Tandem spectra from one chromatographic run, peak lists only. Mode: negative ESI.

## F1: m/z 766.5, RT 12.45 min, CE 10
303.2: 1.00
480.2: 0.17
283.2: 0.09
766.4: 0.09
305.3: 0.08
331.2: 0.08
255.2: 0.03

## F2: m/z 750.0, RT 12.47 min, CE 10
331.3: 1.00
423.3: 0.47
425.4: 0.45
303.2: 0.33
424.3: 0.31
750.3: 0.28
464.2: 0.23
436.2: 0.18
305.3: 0.09
749.7: 0.09
329.2: 0.08
497.9: 0.07
462.3: 0.05
463.3: 0.05
419.3: 0.05
437.2: 0.05
418.2: 0.05
550.0: 0.05
304.2: 0.04
375.1: 0.04
438.1: 0.04
421.9: 0.04
444.2: 0.03
610.0: 0.03

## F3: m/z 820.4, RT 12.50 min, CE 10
359.3: 1.00
774.6: 0.86
820.5: 0.63
309.3: 0.56
495.4: 0.40
315.3: 0.33
522.0: 0.26
759.9: 0.21
331.3: 0.19
532.9: 0.19
739.9: 0.18
528.0: 0.18
800.0: 0.18
357.2: 0.17
301.2: 0.16
401.1: 0.16
497.0: 0.16
476.9: 0.15
820.0: 0.15
582.0: 0.15
462.9: 0.14
576.0: 0.14
313.3: 0.13
552.8: 0.12
477.9: 0.12
695.9: 0.12
281.3: 0.11
464.9: 0.11
472.0: 0.11
591.9: 0.11
820.3: 0.11
559.0: 0.11
514.1: 0.10
394.0: 0.10
571.9: 0.10
580.0: 0.10

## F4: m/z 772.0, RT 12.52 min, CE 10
771.9: 1.00
462.2: 0.81
534.4: 0.67
325.0: 0.58
548.0: 0.57
631.9: 0.54
751.9: 0.52
691.9: 0.51
445.0: 0.49
532.0: 0.49
281.2: 0.46
725.4: 0.46
380.0: 0.45
401.1: 0.42
771.7: 0.40
568.1: 0.36
608.9: 0.36
625.9: 0.36
543.9: 0.34
413.9: 0.33
592.0: 0.31
711.9: 0.31
732.0: 0.31
727.7: 0.27
430.0: 0.24
459.9: 0.24
605.9: 0.24
651.9: 0.24
726.4: 0.24
472.0: 0.22
458.9: 0.21
523.0: 0.21
527.9: 0.21
588.0: 0.21
398.9: 0.19
415.9: 0.19

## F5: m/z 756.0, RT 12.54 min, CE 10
756.3: 1.00
755.9: 0.87
445.9: 0.64
576.0: 0.55
492.2: 0.54
403.2: 0.44
716.0: 0.43
467.9: 0.40
426.9: 0.38
568.0: 0.36
695.9: 0.36
473.9: 0.31
511.9: 0.31
404.0: 0.30
412.3: 0.30
668.0: 0.30
479.0: 0.29
655.9: 0.29
390.0: 0.27
528.0: 0.26
380.0: 0.25
439.9: 0.24
531.9: 0.24
590.0: 0.24
491.1: 0.23
163.4: 0.21
172.1: 0.21
424.9: 0.21
496.1: 0.21
463.9: 0.20
596.0: 0.20
376.0: 0.19
394.9: 0.19
508.1: 0.19
515.9: 0.19
550.0: 0.19

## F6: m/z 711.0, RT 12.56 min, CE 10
710.9: 1.00
466.9: 0.54
546.9: 0.44
486.9: 0.43
506.9: 0.42
671.0: 0.39
630.9: 0.37
480.9: 0.30
664.5: 0.29
502.9: 0.27
610.9: 0.27
323.1: 0.27
462.9: 0.24
378.0: 0.23
690.9: 0.21
442.9: 0.20
337.3: 0.19
526.9: 0.19
567.0: 0.19
375.0: 0.18
398.9: 0.17
421.0: 0.17
511.0: 0.17
664.8: 0.17
544.9: 0.16
329.0: 0.16
455.0: 0.16
468.9: 0.16
484.9: 0.16
438.9: 0.15
650.9: 0.15
410.9: 0.14
350.9: 0.13
360.0: 0.13
408.4: 0.13
414.9: 0.13

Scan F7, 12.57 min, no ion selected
716.7: 1.00
701.0: 0.22
690.9: 0.08
776.9: 0.05
766.9: 0.05
321.3: 0.04

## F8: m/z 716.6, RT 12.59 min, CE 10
716.4: 1.00
281.3: 0.81
255.2: 0.56
478.2: 0.14
452.1: 0.11
253.2: 0.10
387.2: 0.10
283.4: 0.09
388.3: 0.06
480.2: 0.05
434.4: 0.04
528.9: 0.03

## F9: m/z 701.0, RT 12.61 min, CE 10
281.2: 1.00
436.2: 0.34
282.2: 0.30
419.2: 0.28
462.3: 0.20
394.0: 0.19
404.9: 0.19
476.9: 0.19
701.0: 0.17
433.0: 0.16
255.2: 0.15
393.0: 0.15
497.2: 0.14
517.0: 0.14
437.2: 0.14
540.9: 0.14
418.3: 0.13
427.0: 0.13
463.4: 0.13
438.9: 0.12
661.0: 0.12
447.0: 0.11
341.2: 0.11
436.9: 0.11
600.9: 0.10
681.0: 0.10
398.0: 0.09
256.3: 0.08
316.0: 0.08
456.9: 0.08
620.9: 0.08
370.9: 0.07
377.0: 0.07
417.0: 0.07
532.9: 0.07
281.7: 0.07

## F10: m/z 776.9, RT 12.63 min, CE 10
331.2: 1.00
462.2: 0.34
464.2: 0.20
329.3: 0.12
255.3: 0.12
776.9: 0.12
532.9: 0.10
357.2: 0.10
444.2: 0.10
508.9: 0.07
716.4: 0.07
253.2: 0.07
311.1: 0.07
401.2: 0.07
696.9: 0.07
437.0: 0.07
332.2: 0.06
463.3: 0.06
617.1: 0.06
756.9: 0.06
452.7: 0.06
391.5: 0.05
313.3: 0.05
636.9: 0.05
586.8: 0.05
436.2: 0.05
327.0: 0.04
331.8: 0.04
478.2: 0.04
446.2: 0.04
305.0: 0.04
465.2: 0.04
480.3: 0.04
339.1: 0.03
466.3: 0.03
492.9: 0.03

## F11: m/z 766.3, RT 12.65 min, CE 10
303.2: 1.00
480.2: 0.17
766.5: 0.13
283.3: 0.10
331.2: 0.06
305.2: 0.06
259.3: 0.05

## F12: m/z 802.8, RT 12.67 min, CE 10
742.4: 1.00
802.8: 0.49
357.2: 0.46
281.2: 0.41
444.2: 0.37
255.2: 0.29
598.9: 0.28
299.1: 0.27
331.3: 0.21
576.9: 0.21
313.4: 0.20
311.3: 0.18
486.8: 0.17
492.9: 0.17
573.0: 0.17
327.1: 0.16
372.9: 0.16
498.9: 0.16
618.9: 0.16
636.9: 0.16
574.9: 0.16
596.9: 0.16
462.3: 0.15
582.8: 0.15
802.5: 0.15
578.9: 0.15
662.9: 0.15
253.2: 0.14
361.0: 0.14
803.0: 0.14
420.9: 0.13
622.9: 0.13
663.4: 0.12
435.9: 0.12
683.0: 0.12
369.0: 0.11

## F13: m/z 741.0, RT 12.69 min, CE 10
740.9: 1.00
640.9: 0.64
305.1: 0.55
720.9: 0.54
433.0: 0.53
680.9: 0.49
493.0: 0.47
395.0: 0.40
576.8: 0.39
517.0: 0.38
596.9: 0.38
301.0: 0.36
620.9: 0.36
580.9: 0.32
514.9: 0.32
701.0: 0.32
365.0: 0.31
452.9: 0.31
601.0: 0.31
436.9: 0.30
537.0: 0.30
541.0: 0.30
556.9: 0.30
694.6: 0.30
403.0: 0.29
456.9: 0.29
477.0: 0.28
325.0: 0.28
424.9: 0.26
495.0: 0.26
617.0: 0.26
612.9: 0.25
741.3: 0.25
473.0: 0.23
481.0: 0.23
462.9: 0.22

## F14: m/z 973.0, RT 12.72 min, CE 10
972.8: 1.00
749.0: 0.55
828.9: 0.52
545.9: 0.48
708.9: 0.47
621.0: 0.44
595.0: 0.41
548.9: 0.39
812.8: 0.39
576.9: 0.38
648.8: 0.38
429.0: 0.36
503.0: 0.36
768.9: 0.35
443.0: 0.33
709.2: 0.32
617.0: 0.30
645.0: 0.30
347.0: 0.27
631.9: 0.27
554.8: 0.26
324.9: 0.24
485.9: 0.24
665.0: 0.24
772.9: 0.24
832.8: 0.24
345.0: 0.23
564.9: 0.23
927.5: 0.23
826.8: 0.21
852.9: 0.21
952.9: 0.21
461.0: 0.20
660.9: 0.20
830.8: 0.20
345.5: 0.18

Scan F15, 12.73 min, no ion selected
716.9: 1.00
701.0: 0.77
690.5: 0.13
362.4: 0.04
777.1: 0.04
742.9: 0.04
674.2: 0.03
750.8: 0.03

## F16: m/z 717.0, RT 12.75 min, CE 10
255.2: 1.00
281.2: 0.71
282.2: 0.35
696.9: 0.31
716.9: 0.25
256.2: 0.23
532.9: 0.20
576.9: 0.15
349.0: 0.14
389.4: 0.14
453.2: 0.14
253.2: 0.13
492.9: 0.12
435.0: 0.12
470.9: 0.12
281.6: 0.11
403.1: 0.10
452.2: 0.10
513.0: 0.09
359.0: 0.09
407.0: 0.09
404.9: 0.09
657.0: 0.09
339.0: 0.08
425.0: 0.08
550.9: 0.08
254.2: 0.08
439.0: 0.08
388.2: 0.07
478.2: 0.07
676.9: 0.07
320.0: 0.06
481.2: 0.06
632.8: 0.06
636.8: 0.06
414.9: 0.06

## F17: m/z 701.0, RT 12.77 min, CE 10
281.2: 1.00
436.2: 0.98
282.3: 0.59
437.2: 0.59
701.4: 0.59
493.1: 0.32
462.2: 0.29
375.2: 0.22
255.2: 0.19
418.2: 0.19
419.1: 0.19
345.0: 0.18
536.9: 0.18
453.4: 0.16
393.0: 0.16
476.9: 0.16
496.8: 0.15
681.0: 0.15
465.0: 0.15
640.9: 0.14
256.3: 0.14
463.3: 0.13
516.9: 0.13
700.9: 0.12
253.2: 0.11
338.9: 0.10
364.1: 0.10
444.1: 0.09
303.1: 0.08
399.0: 0.08
299.0: 0.08
329.1: 0.08
371.0: 0.07
389.0: 0.07
419.4: 0.07
457.0: 0.07

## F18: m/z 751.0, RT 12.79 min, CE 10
331.3: 1.00
303.2: 0.94
332.3: 0.69
464.2: 0.53
305.2: 0.40
304.3: 0.39
465.3: 0.39
372.9: 0.34
486.9: 0.33
483.0: 0.28
526.9: 0.25
547.0: 0.24
605.0: 0.24
436.9: 0.23
437.2: 0.22
307.0: 0.21
423.0: 0.21
438.9: 0.17
428.9: 0.16
303.9: 0.14
436.2: 0.14
528.9: 0.14
704.6: 0.13
406.9: 0.11
710.9: 0.11
750.9: 0.11
751.3: 0.11
310.9: 0.10
403.1: 0.10
415.0: 0.10
427.0: 0.10
342.9: 0.09
371.0: 0.09
377.0: 0.09
418.3: 0.09
424.9: 0.09

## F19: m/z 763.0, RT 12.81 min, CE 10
716.5: 1.00
717.4: 0.48
406.2: 0.39
405.2: 0.37
702.9: 0.21
762.9: 0.20
682.9: 0.17
387.3: 0.16
558.9: 0.14
388.2: 0.14
742.9: 0.13
407.2: 0.13
435.0: 0.13
599.0: 0.12
578.9: 0.11
662.9: 0.10
622.9: 0.10
619.0: 0.09
447.9: 0.08
411.0: 0.08
495.0: 0.08
583.0: 0.08
491.0: 0.08
603.0: 0.08
722.8: 0.08
467.0: 0.08
516.9: 0.08
511.0: 0.07
639.0: 0.07
371.1: 0.07
493.0: 0.07
305.1: 0.07
379.0: 0.07
616.8: 0.07
345.0: 0.07
424.9: 0.07

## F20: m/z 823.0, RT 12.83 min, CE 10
803.0: 1.00
822.8: 0.85
683.0: 0.70
617.0: 0.66
361.2: 0.62
742.8: 0.60
762.9: 0.60
639.0: 0.59
578.9: 0.57
614.9: 0.54
359.3: 0.51
557.0: 0.51
782.9: 0.51
453.0: 0.50
658.9: 0.48
375.0: 0.46
513.1: 0.45
514.9: 0.44
467.0: 0.43
618.9: 0.43
558.9: 0.41
622.9: 0.40
702.9: 0.40
534.9: 0.39
636.9: 0.39
735.0: 0.39
722.9: 0.38
485.9: 0.37
532.9: 0.37
643.2: 0.37
474.9: 0.34
371.0: 0.33
477.1: 0.33
539.1: 0.33
316.9: 0.32
331.0: 0.32

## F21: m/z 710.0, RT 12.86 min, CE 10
709.9: 1.00
689.9: 0.63
630.0: 0.57
649.9: 0.45
609.9: 0.43
402.0: 0.37
545.9: 0.37
525.9: 0.36
505.9: 0.30
669.9: 0.30
542.0: 0.26
486.0: 0.26
466.0: 0.25
448.0: 0.25
442.0: 0.24
464.0: 0.23
459.9: 0.22
645.9: 0.22
482.0: 0.21
458.0: 0.21
352.0: 0.20
376.0: 0.20
550.0: 0.20
589.9: 0.20
437.9: 0.19
524.0: 0.19
663.6: 0.19
410.0: 0.19
372.0: 0.18
564.0: 0.18
478.0: 0.17
570.0: 0.17
358.0: 0.17
398.0: 0.17
625.9: 0.17
436.9: 0.16

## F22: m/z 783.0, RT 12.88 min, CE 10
782.9: 1.00
558.9: 0.57
762.9: 0.52
742.9: 0.47
578.9: 0.45
450.9: 0.37
536.9: 0.36
639.0: 0.36
490.9: 0.35
438.9: 0.33
554.9: 0.31
598.9: 0.29
487.0: 0.27
401.0: 0.26
453.0: 0.26
602.9: 0.25
557.0: 0.23
565.4: 0.23
655.0: 0.23
496.9: 0.22
519.0: 0.22
663.0: 0.22
682.8: 0.22
499.0: 0.22
512.9: 0.21
319.0: 0.20
474.9: 0.20
506.0: 0.19
531.8: 0.19
722.9: 0.19
505.0: 0.19
419.0: 0.18
516.9: 0.18
548.8: 0.17
402.8: 0.17
428.9: 0.17

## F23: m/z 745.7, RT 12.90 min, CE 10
281.2: 1.00
282.3: 0.56
745.6: 0.45
481.2: 0.43
284.2: 0.38
745.4: 0.31
480.2: 0.23
283.3: 0.17
282.6: 0.10
463.3: 0.10
645.8: 0.04
699.4: 0.04
746.0: 0.04
309.3: 0.03
479.1: 0.03

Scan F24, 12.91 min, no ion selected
701.2: 1.00
716.8: 0.96
690.9: 0.13
776.7: 0.10
674.8: 0.10
767.1: 0.08
750.9: 0.06
744.1: 0.03

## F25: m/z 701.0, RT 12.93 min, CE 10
436.2: 1.00
281.2: 0.98
255.2: 0.37
437.2: 0.31
701.4: 0.28
418.3: 0.22
462.2: 0.21
282.3: 0.19
700.9: 0.16
473.0: 0.11
681.0: 0.09
419.2: 0.09
433.0: 0.08
375.2: 0.07
401.1: 0.07
463.2: 0.06
468.9: 0.06
534.9: 0.06
426.8: 0.06
444.2: 0.06
454.9: 0.05
492.9: 0.05
356.9: 0.05
496.9: 0.04
393.0: 0.04
554.9: 0.04
399.1: 0.03
580.9: 0.03
600.8: 0.03

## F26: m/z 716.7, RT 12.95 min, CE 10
281.2: 1.00
255.2: 0.85
716.4: 0.31
253.3: 0.18
452.2: 0.13
478.2: 0.09
283.2: 0.08
716.8: 0.07
255.7: 0.06
281.8: 0.05
480.3: 0.05
512.9: 0.05
281.6: 0.05
393.0: 0.04
696.9: 0.04
477.1: 0.03

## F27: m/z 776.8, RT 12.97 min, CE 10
331.3: 1.00
464.2: 0.25
462.2: 0.17
716.4: 0.16
776.4: 0.15
329.2: 0.13
255.2: 0.12
478.2: 0.09
697.1: 0.09
253.3: 0.08
444.2: 0.08
776.9: 0.08
608.9: 0.08
590.9: 0.08
357.3: 0.06
313.3: 0.06
610.9: 0.06
303.1: 0.05
329.5: 0.05
632.9: 0.05
475.9: 0.05
736.8: 0.05
311.4: 0.04
434.9: 0.04
538.2: 0.04
466.3: 0.04
448.3: 0.04
480.2: 0.04
513.4: 0.04
656.9: 0.04
465.0: 0.03

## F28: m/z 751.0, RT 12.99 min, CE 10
464.2: 1.00
303.2: 0.91
331.3: 0.76
332.2: 0.66
436.2: 0.49
304.2: 0.42
437.2: 0.40
446.3: 0.40
465.2: 0.38
750.9: 0.34
393.0: 0.28
547.0: 0.22
307.1: 0.19
566.8: 0.18
671.0: 0.18
650.8: 0.16
259.2: 0.16
446.9: 0.15
518.9: 0.15
375.0: 0.14
459.0: 0.14
467.0: 0.12
483.0: 0.12
255.3: 0.12
302.4: 0.12
437.4: 0.12
477.0: 0.12
464.9: 0.11
610.9: 0.11
304.8: 0.11
447.3: 0.11
520.9: 0.11
548.9: 0.11
602.9: 0.10
538.9: 0.09
626.9: 0.09

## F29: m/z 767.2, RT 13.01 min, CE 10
303.2: 1.00
304.2: 0.78
766.9: 0.22
481.3: 0.17
627.0: 0.17
767.4: 0.17
283.2: 0.15
480.2: 0.15
482.9: 0.14
304.7: 0.14
686.8: 0.10
305.4: 0.10
428.9: 0.09
494.9: 0.09
582.9: 0.09
747.0: 0.08
501.0: 0.08
331.2: 0.07
470.9: 0.07
562.9: 0.07
583.9: 0.07
259.3: 0.07
284.3: 0.06
602.9: 0.06
374.9: 0.05
437.0: 0.05
543.0: 0.05
453.2: 0.05
323.0: 0.05
522.9: 0.05
706.9: 0.05
371.0: 0.04
427.0: 0.04
435.0: 0.04
514.9: 0.04
367.0: 0.04

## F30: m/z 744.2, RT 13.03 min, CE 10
281.2: 1.00
283.3: 0.50
744.4: 0.41
480.3: 0.34
462.1: 0.10
309.2: 0.09
282.2: 0.05
406.1: 0.04
478.2: 0.03

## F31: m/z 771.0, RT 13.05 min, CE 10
309.3: 1.00
352.9: 1.00
440.9: 0.75
531.1: 0.72
309.2: 0.58
437.0: 0.56
770.8: 0.50
540.0: 0.39
372.9: 0.33
494.9: 0.33
587.0: 0.33
480.1: 0.25
503.1: 0.25
431.0: 0.22
518.9: 0.22
710.8: 0.22
422.9: 0.19
566.9: 0.19
341.1: 0.17
507.0: 0.17
630.9: 0.17
487.0: 0.14
516.9: 0.14
460.9: 0.11
563.0: 0.11
606.9: 0.11
626.9: 0.11
628.8: 0.11
546.9: 0.08
550.9: 0.08
650.8: 0.08
447.0: 0.06

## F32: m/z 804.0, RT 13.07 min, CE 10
359.3: 1.00
803.9: 0.77
743.4: 0.59
744.4: 0.45
357.3: 0.38
313.3: 0.36
462.3: 0.30
804.4: 0.23
464.3: 0.22
784.0: 0.22
480.3: 0.21
498.0: 0.20
315.4: 0.19
505.3: 0.18
703.9: 0.17
463.3: 0.17
743.9: 0.16
639.9: 0.15
521.9: 0.15
579.9: 0.15
559.9: 0.14
281.3: 0.14
577.9: 0.14
460.0: 0.13
643.9: 0.13
803.6: 0.13
637.9: 0.12
454.1: 0.12
313.5: 0.11
436.0: 0.11
557.9: 0.11
253.2: 0.11
358.2: 0.11
446.0: 0.10
487.9: 0.10
617.9: 0.10

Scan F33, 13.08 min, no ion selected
701.6: 1.00
716.9: 0.96
777.0: 0.21
690.7: 0.10
675.1: 0.09
750.9: 0.08
803.0: 0.07
767.2: 0.06
743.9: 0.06
314.7: 0.04
359.1: 0.04

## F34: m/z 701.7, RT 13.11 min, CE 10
282.2: 1.00
437.2: 0.74
281.2: 0.73
436.2: 0.64
701.4: 0.56
255.2: 0.45
256.3: 0.29
419.2: 0.27
281.5: 0.27
462.2: 0.22
418.2: 0.20
463.2: 0.19
253.2: 0.06
375.2: 0.06
254.2: 0.05
376.1: 0.05
437.8: 0.04
464.2: 0.04
465.2: 0.03
574.0: 0.03

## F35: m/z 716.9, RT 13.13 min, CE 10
281.3: 1.00
255.3: 0.74
452.2: 0.22
253.3: 0.17
253.6: 0.15
469.0: 0.13
716.9: 0.13
281.5: 0.11
281.7: 0.09
676.9: 0.09
717.0: 0.08
576.9: 0.06
282.2: 0.05
491.1: 0.05
573.0: 0.05
254.2: 0.05
319.0: 0.05
472.9: 0.05
697.0: 0.05
493.0: 0.04
716.7: 0.04

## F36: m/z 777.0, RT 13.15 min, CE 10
255.2: 1.00
717.4: 0.49
776.8: 0.43
253.3: 0.38
462.3: 0.32
478.2: 0.32
302.9: 0.27
314.3: 0.24
521.0: 0.24
331.2: 0.22
281.5: 0.14
313.2: 0.12
472.9: 0.11
696.9: 0.11
756.9: 0.11
374.9: 0.08
395.0: 0.08
254.3: 0.07
480.9: 0.07
628.9: 0.07
255.4: 0.05
410.8: 0.05
512.8: 0.05
528.8: 0.05
536.9: 0.05
656.9: 0.05
354.9: 0.04
467.1: 0.04
716.4: 0.04
777.4: 0.04

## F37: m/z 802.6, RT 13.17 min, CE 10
742.4: 1.00
255.2: 0.68
742.8: 0.60
281.2: 0.33
279.2: 0.29
506.3: 0.28
478.2: 0.22
480.4: 0.22
504.3: 0.19
357.2: 0.18
253.2: 0.13
255.8: 0.10
224.0: 0.10
253.4: 0.08
486.3: 0.08
600.9: 0.07
462.2: 0.05
618.9: 0.05
802.7: 0.04

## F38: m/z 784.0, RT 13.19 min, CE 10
337.3: 1.00
338.2: 0.52
444.0: 0.22
511.9: 0.20
364.4: 0.17
337.0: 0.13
558.5: 0.11
314.0: 0.09
452.2: 0.09
579.8: 0.09
379.9: 0.07
455.1: 0.07
615.9: 0.07
497.9: 0.04
557.0: 0.04

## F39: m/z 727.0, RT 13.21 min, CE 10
281.2: 1.00
462.2: 0.82
463.3: 0.66
444.2: 0.33
282.3: 0.32
401.2: 0.14
445.3: 0.14
727.4: 0.12
522.9: 0.12
483.0: 0.09
314.9: 0.07
349.1: 0.07
463.9: 0.07
408.9: 0.07
706.9: 0.06
281.8: 0.05
521.0: 0.05
541.0: 0.05
455.0: 0.05
465.1: 0.05
500.9: 0.05
539.1: 0.05
437.0: 0.05
442.9: 0.05
415.0: 0.04
606.9: 0.04
562.9: 0.04
666.9: 0.04
446.0: 0.04
506.9: 0.04
559.1: 0.04
661.1: 0.04
726.8: 0.04
514.9: 0.04
538.9: 0.04
518.9: 0.03

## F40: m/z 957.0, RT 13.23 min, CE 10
568.9: 1.00
303.0: 0.79
595.0: 0.57
317.0: 0.54
629.1: 0.50
417.0: 0.43
492.9: 0.43
355.0: 0.32
442.9: 0.32
938.8: 0.32
956.9: 0.32
524.1: 0.21
585.0: 0.21
586.9: 0.18
632.9: 0.18
876.8: 0.18
418.9: 0.14
494.9: 0.14
495.9: 0.14
561.0: 0.14
578.9: 0.14
670.8: 0.14
673.0: 0.14
684.9: 0.14
535.0: 0.11
647.0: 0.11
816.9: 0.11
470.8: 0.07
557.0: 0.07

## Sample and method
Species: Mus musculus
Acquired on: ABI Sciex 5500 QTrap
Material: embryonic eye lens
Method: precursor scan 255, negative mode, C18
Genotype: Gpx4 knockout
Time: embryonic day 18.5
This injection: sample source: Eye lens tissue; chromatography: Reversed phase; Thermo Accucore C18 (100 x 4.6mm, 2um)
Dataset: Deficiency in glutathione peroxidase 4 (GPX4) results in abnormal lens development and newborn cataract
